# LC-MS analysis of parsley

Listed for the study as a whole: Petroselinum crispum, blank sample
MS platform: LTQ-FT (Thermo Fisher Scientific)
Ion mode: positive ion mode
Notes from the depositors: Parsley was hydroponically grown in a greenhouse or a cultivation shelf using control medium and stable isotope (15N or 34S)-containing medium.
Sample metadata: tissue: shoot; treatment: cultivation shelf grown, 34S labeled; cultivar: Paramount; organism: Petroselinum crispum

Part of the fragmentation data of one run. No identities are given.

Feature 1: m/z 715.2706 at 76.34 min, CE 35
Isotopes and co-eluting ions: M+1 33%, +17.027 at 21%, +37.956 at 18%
[
pic 251.0068 / 17
pic 327.2434 / 15
pic 351.0587 / 19
pic 384.1811 / 9
pic 453.4392 / 9
pic 488.1866 / 22
pic 497.5566 / 26
pic 509.2275 / 13
pic 521.1780 / 21
pic 525.1367 / 21
pic 565.9577 / 24
pic 567.3675 / 12
pic 585.1451 / 9
pic 602.4411 / 11
pic 611.3879 / 11
pic 617.4671 / 12
pic 635.5454 / 18
pic 641.0592 / 25
pic 647.1475 / 9
pic 656.7870 / 33
pic 657.5935 / 15
pic 661.4700 / 12
pic 665.4468 / 12
pic 673.6177 / 17
pic 683.2975 / 23
pic 696.7095 / 100
pic 697.5403 / 28
pic 699.2720 / 13
]

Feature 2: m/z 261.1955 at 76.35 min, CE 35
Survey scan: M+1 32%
[
pic 90.9055 / 6
pic 95.0418 / 6
pic 119.0185 / 6
pic 121.0431 / 16
pic 133.1513 / 11
pic 135.1358 / 8
pic 145.0599 / 11
pic 151.1218 / 8
pic 159.0422 / 9
pic 161.0868 / 11
pic 161.8410 / 10
pic 162.9838 / 14
pic 173.0141 / 23
pic 177.1662 / 24
pic 191.1431 / 9
pic 201.1680 / 7
pic 203.0962 / 8
pic 205.0657 / 19
pic 215.1718 / 19
pic 216.0400 / 8
pic 217.0542 / 15
pic 218.0744 / 8
pic 219.2156 / 10
pic 220.0719 / 41
pic 229.0527 / 10
pic 233.2284 / 16
pic 243.1907 / 100
pic 246.1408 / 33
]

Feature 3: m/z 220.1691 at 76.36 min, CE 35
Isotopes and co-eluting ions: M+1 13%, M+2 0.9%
[
pic 104.9705 / 26
pic 121.9859 / 100
]

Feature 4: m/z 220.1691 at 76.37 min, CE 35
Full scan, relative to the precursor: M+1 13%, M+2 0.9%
[
pic 105.0102 / 26
pic 106.0798 / 12
pic 122.0058 / 100
pic 123.0111 / 47
]

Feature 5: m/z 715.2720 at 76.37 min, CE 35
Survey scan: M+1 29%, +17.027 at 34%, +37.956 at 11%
[
pic 327.3777 / 20
pic 421.0483 / 19
pic 429.2223 / 22
pic 439.5326 / 21
pic 475.4253 / 21
pic 496.2458 / 25
pic 513.3577 / 35
pic 514.0377 / 21
pic 534.0283 / 26
pic 545.6621 / 21
pic 561.5252 / 19
pic 579.5221 / 17
pic 601.2724 / 21
pic 610.4088 / 19
pic 615.4060 / 25
pic 621.6595 / 34
pic 631.2254 / 18
pic 641.6393 / 50
pic 651.2584 / 18
pic 657.2159 / 21
pic 660.5032 / 18
pic 668.8145 / 24
pic 669.9890 / 100
pic 672.6110 / 19
pic 687.6990 / 25
pic 693.7048 / 33
pic 696.7341 / 69
pic 697.6158 / 17
]

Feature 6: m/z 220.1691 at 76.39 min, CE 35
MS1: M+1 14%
[
pic 104.9600 / 26
pic 121.9651 / 100
]

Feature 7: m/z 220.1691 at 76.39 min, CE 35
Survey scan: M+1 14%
[
pic 104.9901 / 25
pic 106.0083 / 18
pic 122.0158 / 100
pic 122.9842 / 74
]

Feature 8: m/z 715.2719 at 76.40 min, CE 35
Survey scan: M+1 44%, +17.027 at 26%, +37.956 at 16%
[
pic 370.9987 / 11
pic 382.1542 / 16
pic 455.2506 / 11
pic 487.8815 / 14
pic 490.6597 / 37
pic 509.5945 / 11
pic 519.6002 / 17
pic 549.5326 / 11
pic 552.2068 / 10
pic 557.6273 / 11
pic 573.4581 / 19
pic 613.7203 / 20
pic 617.8847 / 12
pic 631.6647 / 14
pic 636.1603 / 11
pic 639.5219 / 25
pic 643.6813 / 15
pic 651.3437 / 23
pic 664.8672 / 12
pic 669.1811 / 29
pic 669.8543 / 33
pic 670.7159 / 18
pic 671.6481 / 12
pic 683.4312 / 16
pic 687.4666 / 19
pic 696.0671 / 18
pic 697.2571 / 100
pic 697.8884 / 16
]

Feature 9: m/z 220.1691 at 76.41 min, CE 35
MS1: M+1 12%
[
pic 104.9962 / 24
pic 121.9934 / 100
]

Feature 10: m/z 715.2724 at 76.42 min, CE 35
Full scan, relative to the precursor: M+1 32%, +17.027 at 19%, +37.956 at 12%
[
pic 298.1358 / 8
pic 321.3601 / 13
pic 339.3457 / 22
pic 375.4558 / 10
pic 417.4668 / 13
pic 428.4927 / 18
pic 439.4680 / 8
pic 459.2190 / 8
pic 468.2650 / 8
pic 545.4774 / 11
pic 552.5818 / 20
pic 573.7039 / 11
pic 599.3342 / 9
pic 601.6238 / 8
pic 612.3791 / 9
pic 613.6243 / 9
pic 620.5596 / 28
pic 625.6016 / 10
pic 654.2907 / 10
pic 657.5148 / 14
pic 667.9728 / 20
pic 669.1334 / 26
pic 679.1318 / 13
pic 683.3492 / 24
pic 696.8845 / 100
pic 697.5930 / 21
pic 698.9131 / 8
pic 706.0317 / 24
]

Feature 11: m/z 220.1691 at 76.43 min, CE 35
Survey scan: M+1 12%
[
pic 105.0047 / 27
pic 105.9995 / 10
pic 121.9840 / 100
pic 123.0126 / 41
]

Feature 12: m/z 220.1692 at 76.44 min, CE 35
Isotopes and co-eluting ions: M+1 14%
[
pic 104.9776 / 26
pic 121.9590 / 100
]

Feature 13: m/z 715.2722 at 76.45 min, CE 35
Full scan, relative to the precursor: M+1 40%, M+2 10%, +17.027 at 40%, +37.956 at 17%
[
pic 279.1963 / 17
pic 295.9726 / 17
pic 355.3292 / 14
pic 370.1089 / 20
pic 371.2162 / 29
pic 390.9459 / 13
pic 407.4856 / 14
pic 456.3124 / 19
pic 461.1783 / 19
pic 477.1833 / 31
pic 483.4022 / 17
pic 485.4962 / 20
pic 512.4264 / 15
pic 545.8976 / 21
pic 557.5671 / 16
pic 579.7704 / 21
pic 600.6061 / 21
pic 606.1577 / 17
pic 624.9228 / 15
pic 635.2399 / 71
pic 651.6418 / 31
pic 655.3011 / 59
pic 669.3798 / 69
pic 686.0256 / 30
pic 691.6691 / 15
pic 692.7223 / 20
pic 696.5806 / 56
pic 697.4609 / 100
]

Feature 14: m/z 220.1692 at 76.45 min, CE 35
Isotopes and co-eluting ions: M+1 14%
[
pic 105.0073 / 24
pic 106.0062 / 10
pic 122.0247 / 100
pic 122.9910 / 43
]

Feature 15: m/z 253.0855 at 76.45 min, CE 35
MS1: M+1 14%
[
pic 102.9442 / 2
pic 106.9588 / 2
pic 123.1388 / 2
pic 125.0336 / 2
pic 129.0137 / 13
pic 151.0775 / 100
pic 152.0842 / 7
pic 155.0783 / 4
pic 165.1562 / 3
pic 169.1534 / 3
pic 171.1097 / 2
pic 175.0677 / 5
pic 176.9349 / 6
pic 179.1559 / 7
pic 182.8276 / 4
pic 185.0934 / 3
pic 193.0384 / 2
pic 195.1910 / 9
pic 197.0460 / 4
pic 207.1139 / 3
pic 210.1628 / 2
pic 211.2204 / 4
pic 212.0704 / 3
pic 225.2470 / 14
pic 234.1880 / 3
pic 235.2055 / 23
pic 238.1018 / 26
pic 239.1102 / 3
]

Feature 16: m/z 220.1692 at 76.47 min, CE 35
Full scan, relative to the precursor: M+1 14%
[
pic 105.0753 / 23
pic 121.9942 / 100
]

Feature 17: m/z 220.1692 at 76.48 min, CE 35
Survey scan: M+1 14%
[
pic 104.9978 / 25
pic 106.0724 / 10
pic 121.9980 / 100
pic 123.0096 / 38
]

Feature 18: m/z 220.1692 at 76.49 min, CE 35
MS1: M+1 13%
[
pic 105.0672 / 25
pic 121.9817 / 100
]

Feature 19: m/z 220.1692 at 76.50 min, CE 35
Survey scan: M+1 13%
[
pic 104.9591 / 27
pic 106.0360 / 24
pic 121.9959 / 100
pic 123.0232 / 95
]

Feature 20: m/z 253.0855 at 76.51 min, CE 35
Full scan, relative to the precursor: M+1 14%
[
pic 94.9198 / 5
pic 103.0824 / 4
pic 104.9429 / 5
pic 120.9694 / 2
pic 128.9616 / 8
pic 133.0695 / 3
pic 141.9315 / 2
pic 142.9069 / 2
pic 151.0320 / 100
pic 151.9838 / 6
pic 152.9402 / 2
pic 167.0756 / 5
pic 174.9240 / 5
pic 176.9289 / 7
pic 185.2197 / 3
pic 194.0969 / 3
pic 197.1869 / 8
pic 197.9713 / 2
pic 206.0178 / 2
pic 207.1677 / 2
pic 211.1046 / 2
pic 212.1069 / 4
pic 217.1378 / 9
pic 225.2499 / 17
pic 233.9788 / 3
pic 235.2088 / 22
pic 238.0647 / 23
pic 239.1461 / 6
]

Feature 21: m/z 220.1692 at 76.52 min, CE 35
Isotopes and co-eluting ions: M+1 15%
[
pic 104.9755 / 27
pic 121.9967 / 100
]

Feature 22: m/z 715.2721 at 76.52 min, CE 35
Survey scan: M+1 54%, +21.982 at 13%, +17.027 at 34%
[
pic 239.1800 / 20
pic 333.6627 / 18
pic 335.0655 / 12
pic 373.9193 / 17
pic 383.4056 / 12
pic 384.1470 / 15
pic 451.7892 / 13
pic 533.4821 / 23
pic 551.8895 / 29
pic 573.1464 / 26
pic 580.4316 / 18
pic 581.5748 / 17
pic 622.3932 / 15
pic 626.5361 / 17
pic 651.5084 / 23
pic 655.5701 / 13
pic 669.6381 / 62
pic 675.8269 / 15
pic 677.6194 / 13
pic 679.4038 / 21
pic 682.0576 / 59
pic 692.4524 / 13
pic 693.3235 / 19
pic 696.7500 / 93
pic 697.6569 / 100
pic 703.2480 / 13
pic 706.3322 / 16
pic 713.7534 / 19
]

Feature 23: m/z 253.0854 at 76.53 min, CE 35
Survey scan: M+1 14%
[
pic 91.0343 / 2
pic 106.9965 / 2
pic 109.0158 / 2
pic 129.0483 / 12
pic 131.0676 / 2
pic 133.1016 / 2
pic 137.1536 / 2
pic 151.0262 / 100
pic 151.9552 / 7
pic 167.0577 / 5
pic 168.9371 / 3
pic 174.9712 / 14
pic 176.8950 / 10
pic 179.1749 / 2
pic 182.9752 / 2
pic 185.2081 / 2
pic 188.9007 / 2
pic 193.2345 / 2
pic 197.0361 / 11
pic 207.1090 / 3
pic 211.1771 / 3
pic 217.0836 / 7
pic 225.2808 / 13
pic 226.1901 / 3
pic 235.2289 / 25
pic 237.0051 / 2
pic 238.1177 / 15
pic 239.0179 / 2
]

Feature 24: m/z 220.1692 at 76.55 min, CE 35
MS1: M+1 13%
[
pic 105.0541 / 26
pic 122.0098 / 100
]

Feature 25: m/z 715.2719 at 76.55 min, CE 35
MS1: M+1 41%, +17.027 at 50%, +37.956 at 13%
[
pic 311.3159 / 17
pic 316.8064 / 12
pic 322.8138 / 14
pic 353.1652 / 14
pic 366.3539 / 11
pic 447.2068 / 22
pic 466.1829 / 38
pic 467.2488 / 14
pic 482.3104 / 24
pic 483.4091 / 19
pic 485.2598 / 20
pic 509.5732 / 20
pic 546.5449 / 33
pic 555.5606 / 30
pic 567.4473 / 16
pic 590.4191 / 18
pic 601.3885 / 12
pic 615.8863 / 45
pic 619.7789 / 21
pic 633.8826 / 13
pic 648.7685 / 33
pic 657.5838 / 11
pic 661.7304 / 17
pic 669.5151 / 21
pic 683.2888 / 17
pic 685.0986 / 29
pic 696.1953 / 31
pic 697.2902 / 100
]

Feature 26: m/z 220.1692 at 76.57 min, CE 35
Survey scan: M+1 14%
[
pic 104.9817 / 27
pic 121.9692 / 100
]

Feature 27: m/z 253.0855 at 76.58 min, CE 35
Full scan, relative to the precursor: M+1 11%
[
pic 98.9608 / 3
pic 129.0427 / 9
pic 146.8739 / 4
pic 151.0358 / 100
pic 152.0835 / 5
pic 158.9569 / 2
pic 161.1259 / 2
pic 165.2068 / 3
pic 166.0982 / 3
pic 167.1736 / 4
pic 174.8772 / 11
pic 176.9834 / 18
pic 179.0188 / 3
pic 185.0672 / 7
pic 195.1228 / 3
pic 197.1839 / 12
pic 207.1287 / 3
pic 211.0505 / 7
pic 212.1290 / 3
pic 217.0723 / 5
pic 224.1508 / 2
pic 225.2026 / 17
pic 226.2333 / 3
pic 231.9526 / 2
pic 235.0991 / 29
pic 238.0679 / 15
pic 239.1503 / 3
pic 244.1701 / 6
]

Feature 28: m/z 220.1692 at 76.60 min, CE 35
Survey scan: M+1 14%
[
pic 104.9565 / 24
pic 121.9612 / 100
]

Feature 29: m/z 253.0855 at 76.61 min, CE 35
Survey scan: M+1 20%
[
pic 80.9666 / 2
pic 98.9994 / 7
pic 122.9866 / 3
pic 129.0003 / 12
pic 130.0088 / 2
pic 151.0725 / 100
pic 152.1072 / 8
pic 153.1205 / 2
pic 154.8137 / 2
pic 169.1363 / 5
pic 174.9628 / 8
pic 176.9603 / 12
pic 178.9904 / 3
pic 183.1177 / 2
pic 189.1536 / 2
pic 193.0357 / 2
pic 194.1973 / 2
pic 194.8992 / 4
pic 197.2075 / 9
pic 210.2022 / 4
pic 213.1929 / 2
pic 217.0309 / 6
pic 225.1597 / 10
pic 234.0871 / 2
pic 235.1635 / 25
pic 236.1942 / 3
pic 238.2247 / 14
pic 239.0802 / 3
]

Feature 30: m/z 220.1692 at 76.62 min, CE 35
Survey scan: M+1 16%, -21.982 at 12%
[
pic 104.9787 / 25
pic 122.0024 / 100
]
